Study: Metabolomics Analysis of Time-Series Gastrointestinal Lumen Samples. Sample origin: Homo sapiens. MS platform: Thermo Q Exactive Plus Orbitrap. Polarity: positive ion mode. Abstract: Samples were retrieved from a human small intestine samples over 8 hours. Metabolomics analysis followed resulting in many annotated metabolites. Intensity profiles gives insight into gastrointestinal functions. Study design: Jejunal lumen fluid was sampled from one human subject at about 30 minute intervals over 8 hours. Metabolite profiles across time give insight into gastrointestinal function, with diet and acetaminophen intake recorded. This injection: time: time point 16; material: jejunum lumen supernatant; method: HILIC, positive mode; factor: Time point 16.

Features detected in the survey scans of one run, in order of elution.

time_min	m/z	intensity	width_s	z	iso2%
6.81	789.4522	3.7e5	2	1	-
6.82	259.1482	6.4e5	24	-	-
6.82	504.2088	5.1e5	3	1	-
6.82	113.1076	1.7e6	7	-	-
6.82	368.1615	7.0e5	3	1	-
6.82	257.2271	5.8e5	2	1	-
6.82	88.1123	5.7e5	14	-	-
6.82	174.1130	4.3e5	4	-	-
6.82	498.3298	3.5e5	3	1	-
6.82	431.3853	3.5e5	25	1	-
6.82	478.1355	3.3e5	3	1	-
6.82	515.7910	3.1e5	3	2	-
6.84	88.0759	2.3e6	4	-	-
6.84	414.1768	1.6e6	2	1	-
6.84	511.3757	1.6e6	2	1	6
6.84	556.3497	1.1e6	2	1	-
6.84	495.3807	7.7e5	2	1	-
6.84	528.3182	6.5e5	2	1	-
6.84	532.2403	4.6e5	3	-	-
6.84	516.2745	2.7e5	3	-	-
6.84	384.1664	2.7e5	2	-	-
6.85	399.1773	2.5e6	2	1	-
6.85	177.0551	8.8e5	3	1	-
6.85	369.1190	7.4e5	3	-	-
6.85	362.2084	5.9e5	4	1	-
6.85	129.1026	4.8e5	2	-	-
6.85	275.1247	4.7e5	3	-	-
6.85	257.1140	4.7e5	3	1	-
6.85	413.1566	4.0e5	2	-	-
6.85	172.0834	2.7e5	3	-	-
6.86	102.1280	1.3e6	6	-	-
6.86	352.1037	4.0e5	3	-	-
6.86	315.1349	3.7e5	2	1	-
6.86	238.0942	3.4e5	2	-	-
6.86	230.0525	2.8e5	2	1	-
6.87	214.1484	4.6e5	7	1	-
6.87	482.3126	3.5e5	2	-	-
6.87	118.0867	1.8e6	3	-	-
6.88	256.0824	4.2e5	4	-	-
6.89	83.0606	7.9e5	5	-	-
6.89	305.1827	3.3e5	2	2	-
6.90	713.0686	4.7e5	3	1	72
6.90	711.0715	3.2e5	5	-	-
6.90	329.1758	4.3e5	2	-	-
6.90	481.2620	3.5e5	2	-	-
6.90	505.2081	2.6e5	3	-	-
6.91	102.1280	1.2e6	3	-	-
6.91	313.1555	4.6e5	3	1	-
6.92	139.1234	1.8e6	7	-	-
6.92	300.1562	1.1e6	2	1	-
6.92	375.2038	4.7e5	3	-	-
6.92	336.1926	4.6e5	2	-	-
6.92	393.2138	3.6e5	3	1	-
6.92	84.9114	3.5e5	4	-	-
6.92	279.1381	3.4e5	3	-	-
6.92	366.2033	2.6e5	3	-	-
6.93	118.0656	1.9e6	3	-	-
6.93	158.1180	1.0e6	3	1	-
6.93	511.2849	9.9e5	3	1	-
6.93	400.0919	9.1e5	2	1	-
6.93	345.2142	8.5e5	3	-	-
6.93	572.3446	3.7e5	2	-	-
6.93	158.0677	3.5e5	3	-	-
6.94	511.3755	1.2e6	3	1	-
6.94	414.1768	1.1e6	2	-	-
6.94	495.3806	6.1e5	3	1	-
6.94	275.1246	5.1e5	3	-	-
6.94	214.0302	4.5e5	7	-	-
6.94	257.1140	4.2e5	3	-	-
6.94	400.1619	2.9e5	2	-	-
6.95	118.0865	2.6e6	5	-	-
6.95	606.4241	1.5e6	3	1	-
6.95	115.1233	8.5e5	4	-	-
6.95	416.2512	3.9e5	2	-	-
6.95	336.1663	3.0e5	3	-	-
6.95	330.1919	4.4e5	3	-	-
6.95	222.1132	3.4e5	3	-	-
6.96	118.0654	2.6e6	4	-	-
6.96	88.0759	2.5e6	6	-	-
6.96	629.4024	3.7e5	2	1	-
6.96	490.2669	3.0e5	3	-	-
6.96	414.3014	2.7e5	6	1	-
6.97	146.0604	6.5e5	3	-	-
6.97	159.0921	5.2e5	3	-	-
6.97	144.0812	3.2e5	3	-	-
6.97	206.0951	3.1e5	2	-	-
6.98	409.1881	2.0e6	2	1	2
6.98	77.0387	1.3e6	8	1	-
6.98	417.2383	1.1e6	2	1	-
6.98	227.0797	7.5e5	3	1	-
6.98	670.4078	5.6e5	3	1	-
6.98	461.2158	4.5e5	2	-	-
6.98	507.2748	4.1e5	2	-	-
6.98	416.2317	2.7e5	2	-	-
6.98	118.0865	2.6e6	3	-	-
6.98	103.0544	1.8e6	1	1	-
6.98	194.1089	9.6e5	2	-	-
6.98	196.1219	9.5e5	3	1	-
6.98	214.1448	4.6e5	5	-	-
6.98	487.2851	4.2e5	2	-	-
